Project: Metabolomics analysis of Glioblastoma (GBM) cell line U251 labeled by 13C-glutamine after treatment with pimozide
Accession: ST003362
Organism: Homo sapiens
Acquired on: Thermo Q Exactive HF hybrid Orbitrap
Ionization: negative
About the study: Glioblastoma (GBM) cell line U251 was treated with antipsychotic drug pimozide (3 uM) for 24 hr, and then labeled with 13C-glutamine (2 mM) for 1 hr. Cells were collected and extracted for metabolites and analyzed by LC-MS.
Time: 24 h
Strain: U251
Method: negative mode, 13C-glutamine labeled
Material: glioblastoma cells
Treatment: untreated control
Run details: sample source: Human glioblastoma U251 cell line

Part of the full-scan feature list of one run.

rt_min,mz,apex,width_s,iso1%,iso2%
5.13,246.894,2.0e5,2,-,-
5.13,241.899,1.1e6,2,-,-
5.13,287.984,4.4e5,3,14,39
5.13,223.872,3.3e5,2,-,-
5.13,162.914,3.1e5,2,-,-
5.13,110.976,2.3e5,2,-,-
5.13,248.893,2.0e5,1,-,-
5.13,62.985,1.6e5,2,-,-
5.13,309.860,1.7e5,2,-,-
5.13,158.939,1.5e5,4,-,-
5.13,129.976,5.4e5,3,-,-
5.14,202.929,1.5e5,2,-,-
5.14,185.007,2.1e5,13,-,-
5.15,187.861,3.7e5,5,-,-
5.15,189.858,2.3e5,2,-,-
5.16,258.818,4.2e5,7,-,-
5.16,87.009,8.9e5,6,-,-
5.16,256.822,4.6e5,7,-,-
5.17,253.826,3.8e5,7,-,-
5.17,261.812,2.6e5,7,-,-
5.17,221.842,2.3e5,7,-,-
5.19,72.993,1.8e5,23,-,-
5.19,319.089,1.8e5,2,-,-
5.19,292.070,3.2e5,2,12,32
5.22,291.883,1.5e5,8,-,-
5.24,182.013,4.0e5,2,-,-
5.24,319.826,1.6e5,7,-,-
5.24,347.102,1.6e5,21,-,-
5.25,69.009,2.6e5,90,-,-
5.27,329.085,4.7e5,2,13,-
5.27,203.056,2.9e5,5,-,-
5.27,145.051,2.1e5,5,-,-
5.27,204.944,3.4e5,59,-,-
5.28,134.047,8.9e5,3,5,-
5.28,326.110,3.3e5,3,15,-
5.28,266.089,2.4e5,2,13,-
5.29,171.009,2.2e5,12,-,-
5.29,306.058,1.2e6,3,10,-
5.30,360.997,1.5e5,3,21,-
5.32,524.298,1.5e5,3,29,-
5.34,258.818,3.6e5,14,-,-
5.34,522.283,1.8e5,4,29,-
5.34,171.043,4.1e5,3,3,32
5.35,181.072,5.6e5,3,8,-
5.35,130.015,1.5e5,5,-,-
5.36,199.805,4.0e5,9,-,-
5.36,197.808,8.2e5,8,-,-
5.36,195.811,7.0e5,8,-,-
5.38,317.830,6.2e5,22,13,-
5.38,599.319,1.9e5,3,33,-
5.38,232.854,1.8e5,29,-,-
5.39,189.040,9.8e5,11,7,-
5.39,167.837,9.3e5,16,-,-
5.42,129.019,1.4e6,4,8,9
5.42,190.072,1.0e6,5,-,-
5.42,111.009,3.7e5,4,-,-
5.42,115.022,2.2e5,3,-,-
5.42,185.022,1.8e5,5,-,-
5.42,176.019,4.8e5,3,-,-
5.42,132.030,1.7e5,4,-,-
5.42,133.033,7.5e5,3,4,-
5.42,88.039,1.7e5,3,-,-
5.43,85.029,2.6e5,4,-,-
5.45,218.067,8.4e5,20,-,-
5.46,171.832,6.6e5,16,-,-
5.46,169.834,1.3e6,16,-,-
5.47,133.014,2.2e5,18,-,-
5.47,173.829,1.7e5,15,-,-
5.53,315.833,8.4e5,21,-,-
5.53,215.876,6.7e5,30,-,-
5.55,231.931,1.5e6,25,-,-
5.55,175.025,3.6e5,24,-,-
5.55,187.942,2.8e5,25,-,-
5.55,177.903,6.2e5,37,-,-
5.55,662.102,3.9e5,38,-,-
5.56,248.932,3.2e5,37,-,-
5.56,246.937,4.8e5,39,-,-
5.57,170.024,3.2e5,3,11,29
5.57,232.933,2.0e5,13,-,-
5.57,195.905,3.5e5,23,-,-
5.57,196.902,2.8e5,38,-,-
5.58,146.028,5.6e5,6,-,-
5.58,210.931,2.8e5,11,-,-
5.60,262.962,1.7e5,11,-,-
5.60,208.934,3.9e5,11,-,-
5.60,209.045,3.4e5,12,-,-
5.60,260.965,2.7e5,11,-,-
5.61,185.022,1.9e5,3,-,-
5.65,255.735,2.8e5,3,-,-
5.65,261.729,2.7e5,3,-,-
5.65,361.780,2.0e5,3,16,34
5.65,306.912,2.0e5,4,18,56
5.65,326.919,1.7e5,4,22,21
5.65,305.763,1.5e5,2,-,-
5.65,299.771,1.3e6,2,7,-
5.65,180.842,5.3e5,3,-,-
5.65,345.719,4.7e5,2,7,74
5.65,178.815,4.2e5,5,-,-
5.65,303.681,3.8e5,2,-,-
5.65,254.881,2.6e5,4,-,-
